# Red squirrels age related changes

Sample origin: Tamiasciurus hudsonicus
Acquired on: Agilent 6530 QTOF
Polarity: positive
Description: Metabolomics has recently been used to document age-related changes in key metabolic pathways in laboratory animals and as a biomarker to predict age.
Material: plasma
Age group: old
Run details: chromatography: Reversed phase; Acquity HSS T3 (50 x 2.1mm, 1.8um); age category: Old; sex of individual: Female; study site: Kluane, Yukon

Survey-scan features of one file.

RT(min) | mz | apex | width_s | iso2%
21.07 | 457.367 | 5.6e3 | 4 | -
21.07 | 305.247 | 8.7e3 | 5 | -
21.07 | 237.150 | 7.7e3 | 4 | -
21.07 | 235.167 | 3.0e3 | 5 | -
21.08 | 558.318 | 4.9e3 | 4 | -
21.08 | 536.335 | 4.1e3 | 5 | -
21.08 | 369.211 | 3.4e3 | 5 | -
21.09 | 335.224 | 3.2e3 | 11 | -
21.09 | 363.220 | 3.1e3 | 17 | -
21.10 | 239.164 | 1.1e4 | 5 | -
21.11 | 378.243 | 7.9e3 | 5 | -
21.12 | 239.166 | 9.3e3 | 5 | -
21.12 | 347.233 | 7.0e3 | 6 | -
21.12 | 302.304 | 4.6e3 | 5 | -
21.12 | 289.182 | 3.5e3 | 9 | -
21.12 | 359.234 | 1.2e4 | 4 | -
21.12 | 391.246 | 7.7e3 | 7 | -
21.12 | 140.994 | 3.9e3 | 5 | -
21.13 | 371.220 | 4.3e3 | 20 | -
21.13 | 295.173 | 3.3e3 | 3 | -
21.13 | 287.237 | 3.2e3 | 4 | -
21.15 | 419.242 | 9.9e3 | 14 | 20
21.15 | 313.220 | 7.9e3 | 4 | -
21.15 | 393.262 | 4.3e3 | 6 | -
21.16 | 486.234 | 3.4e3 | 5 | -
21.17 | 337.236 | 1.6e4 | 10 | 25
21.17 | 423.220 | 1.9e4 | 3 | -
21.17 | 279.228 | 6.2e3 | 4 | -
21.17 | 365.234 | 4.4e3 | 10 | -
21.18 | 401.235 | 4.8e3 | 5 | -
21.21 | 448.343 | 6.0e3 | 4 | -
21.21 | 445.258 | 5.6e3 | 5 | -
21.22 | 387.217 | 1.1e4 | 5 | -
21.22 | 341.212 | 6.4e3 | 6 | -
21.22 | 659.427 | 6.4e3 | 3 | 17
21.22 | 405.255 | 5.6e3 | 9 | -
21.22 | 389.226 | 3.7e3 | 6 | -
21.22 | 333.206 | 1.5e4 | 7 | -
21.22 | 347.244 | 7.3e3 | 3 | -
21.22 | 399.215 | 5.7e3 | 5 | -
21.22 | 381.254 | 4.5e3 | 3 | -
21.23 | 253.216 | 1.0e4 | 5 | 20
21.23 | 361.234 | 3.6e3 | 8 | -
21.23 | 345.215 | 3.5e3 | 3 | -
21.23 | 311.222 | 3.2e3 | 3 | -
21.23 | 442.350 | 3.2e3 | 4 | -
21.25 | 455.307 | 3.2e3 | 5 | -
21.25 | 413.235 | 3.1e3 | 7 | -
21.26 | 193.159 | 1.3e4 | 4 | -
21.26 | 378.257 | 4.5e3 | 3 | -
21.27 | 356.280 | 1.8e4 | 4 | -
21.27 | 476.278 | 1.3e4 | 4 | -
21.27 | 454.296 | 7.3e3 | 4 | -
21.27 | 297.241 | 3.7e3 | 24 | -
21.27 | 361.238 | 3.1e3 | 14 | -
21.27 | 243.195 | 1.8e4 | 4 | -
21.27 | 562.348 | 4.2e3 | 5 | -
21.27 | 453.289 | 3.4e3 | 4 | -
21.28 | 183.174 | 1.9e4 | 4 | -
21.28 | 540.366 | 4.2e3 | 5 | -
21.28 | 507.365 | 3.3e3 | 3 | -
21.28 | 291.199 | 3.2e3 | 6 | -
21.28 | 161.589 | 3.2e3 | 4 | -
21.28 | 165.163 | 3.0e3 | 3 | -
21.29 | 318.219 | 7.1e3 | 4 | -
21.29 | 673.462 | 4.7e3 | 3 | -
21.29 | 299.256 | 3.9e3 | 4 | -
21.29 | 380.278 | 3.5e3 | 3 | -
21.31 | 269.211 | 8.2e3 | 4 | -
21.31 | 287.235 | 3.5e3 | 6 | -
21.31 | 681.457 | 3.3e3 | 3 | 33
21.31 | 345.235 | 2.9e3 | 2 | -
21.32 | 289.251 | 6.3e3 | 3 | -
21.32 | 389.233 | 4.4e3 | 6 | -
21.33 | 402.358 | 5.4e3 | 5 | -
21.34 | 182.096 | 3.6e3 | 5 | -
21.34 | 344.280 | 2.9e3 | 5 | -
21.35 | 353.233 | 5.3e3 | 4 | -
21.36 | 403.213 | 7.5e3 | 3 | -
21.36 | 413.264 | 5.1e3 | 4 | -
21.37 | 140.992 | 4.6e3 | 14 | -
21.37 | 658.400 | 1.4e4 | 5 | 9
21.37 | 635.416 | 9.9e3 | 4 | 13
21.37 | 427.283 | 6.4e3 | 4 | -
21.37 | 383.223 | 5.5e3 | 6 | -
21.38 | 289.179 | 1.1e4 | 7 | -
21.38 | 249.185 | 3.8e3 | 2 | -
21.40 | 385.237 | 1.1e4 | 4 | 20
21.40 | 380.276 | 3.4e3 | 3 | -
21.40 | 492.311 | 3.3e3 | 5 | -
21.41 | 365.231 | 1.6e4 | 4 | -
21.41 | 339.244 | 3.1e3 | 4 | -
21.43 | 538.350 | 5.6e3 | 4 | -
21.43 | 339.194 | 3.6e3 | 5 | -
21.43 | 305.231 | 3.1e3 | 10 | -
21.44 | 560.337 | 3.9e3 | 6 | -
21.44 | 271.225 | 3.7e3 | 4 | -
21.45 | 293.210 | 2.1e4 | 4 | -
21.45 | 315.227 | 4.8e3 | 4 | -
21.45 | 675.407 | 3.1e3 | 4 | -
21.46 | 391.221 | 5.0e3 | 3 | -
21.46 | 321.238 | 4.6e3 | 9 | -
21.46 | 237.221 | 3.2e3 | 7 | -
21.46 | 311.195 | 3.2e3 | 2 | -
21.47 | 255.232 | 1.4e4 | 5 | 8
21.47 | 247.227 | 7.4e3 | 4 | -
21.47 | 480.310 | 6.0e3 | 4 | -
21.47 | 313.235 | 4.4e3 | 4 | -
21.48 | 635.416 | 1.5e4 | 4 | 12
21.48 | 405.263 | 1.2e4 | 7 | -
21.48 | 345.209 | 6.1e3 | 3 | -
21.48 | 673.367 | 3.4e3 | 4 | -
21.49 | 343.132 | 1.3e4 | 4 | 15
21.49 | 172.115 | 9.1e3 | 4 | -
21.49 | 343.221 | 4.0e3 | 6 | -
21.51 | 249.183 | 3.6e3 | 9 | -
21.51 | 129.981 | 3.0e3 | 194 | -
21.52 | 371.221 | 9.4e3 | 6 | -
21.52 | 400.260 | 6.0e3 | 2 | -
21.52 | 333.240 | 5.1e3 | 6 | -
21.52 | 401.237 | 4.6e3 | 4 | 26
21.52 | 225.185 | 3.6e3 | 4 | -
21.52 | 395.247 | 3.0e3 | 3 | -
21.53 | 475.307 | 3.0e3 | 7 | -
21.55 | 182.096 | 1.2e4 | 5 | -
21.55 | 777.406 | 7.5e3 | 6 | 17
21.55 | 633.412 | 5.8e3 | 6 | -
21.55 | 419.244 | 5.1e3 | 4 | -
21.55 | 327.244 | 4.9e3 | 7 | -
21.55 | 561.379 | 4.4e3 | 6 | -
21.55 | 364.249 | 3.7e3 | 3 | -
21.55 | 398.362 | 3.6e3 | 4 | -
21.56 | 663.424 | 1.7e4 | 4 | 19
21.56 | 299.201 | 1.5e4 | 4 | -
21.57 | 309.242 | 1.3e4 | 7 | -
21.57 | 344.280 | 9.7e3 | 8 | -
21.57 | 227.166 | 7.6e3 | 4 | -
21.57 | 655.402 | 3.6e3 | 3 | -
21.57 | 372.310 | 3.5e3 | 8 | -
21.58 | 335.220 | 1.8e4 | 3 | -
21.58 | 291.243 | 8.7e3 | 3 | -
21.58 | 187.133 | 7.5e3 | 4 | -
21.58 | 370.296 | 6.1e3 | 6 | -
21.58 | 241.185 | 4.9e3 | 5 | -
21.58 | 155.111 | 4.2e3 | 5 | -
21.58 | 183.104 | 3.4e3 | 4 | -
21.58 | 371.293 | 3.0e3 | 4 | -
21.58 | 375.249 | 5.9e3 | 18 | -
21.58 | 202.609 | 4.2e3 | 6 | -
21.58 | 356.279 | 4.0e3 | 6 | -
21.58 | 417.256 | 3.4e3 | 7 | -
21.59 | 433.328 | 4.1e3 | 3 | -
21.60 | 333.180 | 6.3e3 | 6 | -
21.60 | 455.313 | 4.9e3 | 4 | -
21.60 | 255.229 | 3.9e3 | 5 | -
21.61 | 611.427 | 1.0e4 | 3 | -
21.61 | 315.197 | 7.9e3 | 2 | -
21.61 | 187.604 | 7.7e3 | 4 | -
21.61 | 361.236 | 6.7e3 | 7 | -
21.61 | 289.250 | 5.1e3 | 4 | -
21.61 | 340.282 | 3.7e3 | 3 | -
21.62 | 405.261 | 1.2e4 | 10 | -
21.62 | 363.246 | 5.0e3 | 6 | -
21.64 | 287.237 | 1.2e4 | 4 | -
21.64 | 263.199 | 3.4e3 | 6 | -
21.65 | 490.292 | 2.0e4 | 3 | 8
21.65 | 253.632 | 8.7e3 | 3 | -
21.65 | 116.986 | 6.7e3 | 205 | -
21.65 | 352.300 | 3.5e3 | 2 | -
21.65 | 368.352 | 3.3e3 | 5 | -
21.66 | 335.272 | 7.1e3 | 2 | -
21.66 | 503.333 | 3.8e3 | 4 | -
21.67 | 443.254 | 7.9e3 | 3 | -
21.67 | 383.228 | 3.6e3 | 4 | -
21.68 | 877.458 | 8.1e3 | 4 | 18
21.68 | 643.426 | 5.1e3 | 4 | -
21.68 | 393.260 | 3.4e3 | 9 | -
21.68 | 329.246 | 1.1e4 | 5 | -
21.68 | 289.252 | 6.7e3 | 3 | -
21.69 | 611.428 | 8.0e3 | 3 | -
21.69 | 255.231 | 4.7e3 | 4 | -
21.69 | 348.251 | 4.3e3 | 3 | -
21.69 | 271.240 | 4.2e3 | 3 | -
21.69 | 667.455 | 4.1e3 | 3 | -
21.69 | 635.428 | 3.2e3 | 5 | -
21.70 | 341.209 | 2.0e4 | 7 | -
21.70 | 285.223 | 8.5e3 | 6 | -
21.70 | 187.604 | 5.9e3 | 4 | -
21.71 | 336.229 | 1.3e4 | 3 | -
21.71 | 397.239 | 9.7e3 | 4 | -
21.71 | 540.306 | 7.1e3 | 3 | -
21.71 | 282.279 | 5.1e3 | 3 | -
21.71 | 309.234 | 3.9e3 | 3 | -
21.71 | 278.640 | 3.4e3 | 4 | -
21.71 | 466.299 | 3.0e3 | 9 | -
21.72 | 313.178 | 5.9e3 | 2 | -
21.72 | 396.327 | 4.1e3 | 2 | -
21.72 | 281.227 | 3.6e3 | 3 | -
21.73 | 293.211 | 1.6e4 | 9 | -
21.73 | 516.308 | 7.0e3 | 6 | -
